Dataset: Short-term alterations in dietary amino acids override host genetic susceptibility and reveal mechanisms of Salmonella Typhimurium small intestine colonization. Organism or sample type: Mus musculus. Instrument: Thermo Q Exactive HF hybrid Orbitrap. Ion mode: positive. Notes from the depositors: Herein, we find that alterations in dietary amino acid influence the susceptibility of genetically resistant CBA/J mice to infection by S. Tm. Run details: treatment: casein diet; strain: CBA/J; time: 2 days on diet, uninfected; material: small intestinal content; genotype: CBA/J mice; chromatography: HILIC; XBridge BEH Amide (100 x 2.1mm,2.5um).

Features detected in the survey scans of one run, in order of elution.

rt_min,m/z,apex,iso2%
1.53,611.343,5.8e5,-
1.53,542.324,2.2e6,-
1.53,612.410,2.2e6,-
1.53,498.378,2.0e6,-
1.53,484.363,1.7e6,-
1.53,485.287,1.6e6,-
1.53,579.390,1.1e6,-
1.53,320.258,1.1e6,-
1.53,640.441,1.1e6,-
1.53,184.073,1.1e6,-
1.53,165.091,9.2e5,-
1.53,642.421,8.3e5,-
1.53,421.271,7.9e5,-
1.53,429.372,7.3e5,-
1.53,439.282,7.2e5,-
1.53,103.956,6.6e5,-
1.53,285.206,6.4e5,-
1.53,538.319,6.2e5,-
1.53,330.336,5.8e5,-
1.53,555.345,5.6e5,-
1.54,548.325,3.9e6,-
1.54,598.432,3.4e6,-
1.54,546.355,3.0e6,-
1.54,551.344,2.8e6,-
1.54,86.823,2.6e6,-
1.54,534.345,2.3e6,-
1.54,468.262,2.1e6,-
1.54,100.076,2.0e6,-
1.54,482.347,1.6e6,-
1.54,548.371,1.4e6,-
1.54,591.317,1.4e6,-
1.54,86.824,1.3e6,-
1.54,480.308,1.2e6,-
1.54,436.378,1.1e6,-
1.54,508.339,1.0e6,-
1.54,401.341,1.0e6,-
1.54,345.664,9.5e5,-
1.54,428.210,9.1e5,-
1.54,530.314,8.6e5,-
1.54,124.083,7.8e5,-
1.54,467.276,7.7e5,-
1.54,640.405,7.3e5,-
1.54,379.224,6.2e5,-
1.54,540.335,6.2e5,-
1.54,526.292,6.0e5,-
1.54,306.242,3.0e6,-
1.54,378.300,1.8e6,-
1.54,364.321,1.7e6,-
1.54,562.340,1.6e6,-
1.54,439.318,1.3e6,-
1.54,546.309,1.3e6,-
1.54,189.148,1.2e6,-
1.54,300.289,1.1e6,-
1.54,385.346,9.4e5,-
1.54,605.333,7.9e5,-
1.54,375.329,7.9e5,-
1.54,426.321,7.9e5,-
1.54,356.315,7.8e5,-
1.54,502.292,7.2e5,-
1.54,411.287,6.8e5,-
1.54,615.429,5.9e5,-
1.54,562.304,5.9e5,-
1.54,223.154,5.8e5,-
1.54,430.316,5.7e5,-
1.54,344.316,5.6e5,-
1.55,386.326,1.7e6,-
1.55,292.263,1.6e6,-
1.55,336.289,1.6e6,-
1.55,374.362,1.2e6,-
1.55,350.268,8.8e5,-
1.55,348.943,8.6e5,-
1.55,377.208,8.2e5,-
1.55,114.091,6.3e5,-
1.55,272.258,5.5e5,-
1.55,469.311,5.3e5,-
1.55,146.980,2.7e6,-
1.55,593.333,2.1e6,-
1.55,342.300,2.0e6,-
1.55,518.324,1.8e6,-
1.55,346.292,1.1e6,-
1.55,214.216,7.6e5,-
1.55,557.361,7.0e5,-
1.55,580.392,6.9e5,-
1.55,383.330,6.7e5,-
1.55,626.426,6.5e5,-
1.55,360.374,6.0e5,-
1.55,406.331,5.9e5,-
1.55,510.355,3.6e6,5
1.55,494.324,3.6e6,-
1.55,454.292,2.2e6,-
1.55,534.309,2.1e6,28
1.55,569.343,2.1e6,29
1.55,348.296,1.5e6,-
1.55,171.138,1.4e6,-
1.55,246.152,1.3e6,-
1.55,259.202,1.0e6,-
1.55,456.331,9.8e5,-
1.55,88.076,7.5e5,-
1.55,480.332,7.4e5,-
1.55,628.405,7.3e5,-
1.55,426.194,6.2e5,-
1.55,400.280,6.0e5,-
1.55,375.193,5.4e5,-
1.56,565.360,2.1e6,-
1.56,564.320,1.5e6,-
1.56,700.337,1.4e6,-
1.56,529.294,1.2e6,-
1.56,536.325,1.0e6,-
1.56,499.348,8.3e5,-
1.56,596.342,6.1e5,-
1.56,91.054,5.4e5,-
1.56,468.308,1.5e6,-
1.56,516.300,1.4e6,-
1.56,478.292,9.4e5,-
1.56,454.352,5.8e5,-
1.57,614.426,1.3e6,-
1.57,573.357,8.6e5,-
1.57,484.289,8.0e5,-
1.57,648.374,5.9e5,-
1.57,997.585,1.9e6,-
1.58,499.320,7.7e5,-
1.58,519.326,3.3e6,-
1.58,514.302,1.4e6,-
1.58,478.262,6.8e5,-
1.58,462.267,6.0e5,-
1.60,74.096,1.9e6,-
1.60,502.300,1.5e6,-
1.60,580.351,1.8e6,-
1.61,995.569,1.1e6,-
1.61,556.330,8.9e5,-
1.61,520.330,5.7e5,-
1.62,533.316,1.2e6,-
1.62,466.289,9.9e5,-
1.63,74.096,2.0e6,-
1.63,1013.579,7.5e5,22
1.65,331.205,7.4e5,-
1.66,100.076,3.3e6,-
1.66,526.314,6.5e5,-
1.66,74.096,2.5e6,-
1.67,522.286,8.0e5,-
1.67,503.314,7.2e5,-
1.68,74.096,2.7e6,-
1.70,74.096,2.8e6,-
1.74,74.096,2.9e6,-
1.75,130.159,1.2e6,-
1.76,599.355,8.0e5,-
1.76,622.431,7.4e5,-
1.77,74.096,2.9e6,-
1.79,595.403,1.9e6,-
1.79,621.410,5.6e5,-
1.79,74.096,3.2e6,-
1.79,233.095,9.7e5,-
1.79,579.379,7.4e5,-
1.79,246.152,5.5e5,-
1.80,334.274,8.0e5,-
1.81,86.823,1.5e6,-
1.81,86.824,7.8e5,-
1.81,534.346,7.4e5,-
1.81,626.426,6.3e5,-
1.81,372.347,1.3e6,-
1.81,484.363,8.6e5,-
1.81,346.292,6.0e5,-
1.82,116.070,5.6e5,-
1.82,401.341,9.2e5,-
1.82,378.300,5.5e5,-
1.83,612.410,3.7e6,-
1.83,300.290,5.9e5,-
1.83,97.040,9.3e5,-
1.83,234.149,6.8e5,-
1.84,397.179,1.9e6,6
1.84,456.332,9.9e5,-
1.84,595.384,6.1e5,-
1.85,482.347,2.4e6,4
1.85,515.190,3.6e6,9
1.85,246.102,3.4e6,-
1.85,269.090,1.9e6,-
1.85,430.316,8.2e5,13
1.85,350.269,7.8e5,-
1.85,155.154,5.9e5,-
1.86,492.202,2.5e6,-
1.86,336.289,9.1e5,-
1.86,230.101,8.3e5,-
1.86,711.421,7.3e5,15
1.86,292.166,1.1e6,5
1.87,374.363,7.7e5,-
1.87,259.202,6.7e5,-
1.87,374.228,1.0e6,-
1.87,291.145,1.7e6,6
1.87,548.325,1.3e6,-
1.87,92.037,8.1e5,-
1.88,74.096,3.1e6,-
1.88,642.421,8.5e5,-
1.88,642.390,6.3e5,-
1.89,369.156,8.4e5,-
1.90,641.386,2.0e6,-
1.90,806.569,5.7e5,-
1.91,480.278,2.1e6,-
1.91,256.175,1.1e6,-
1.91,344.228,1.0e6,-
1.91,432.280,8.9e5,-
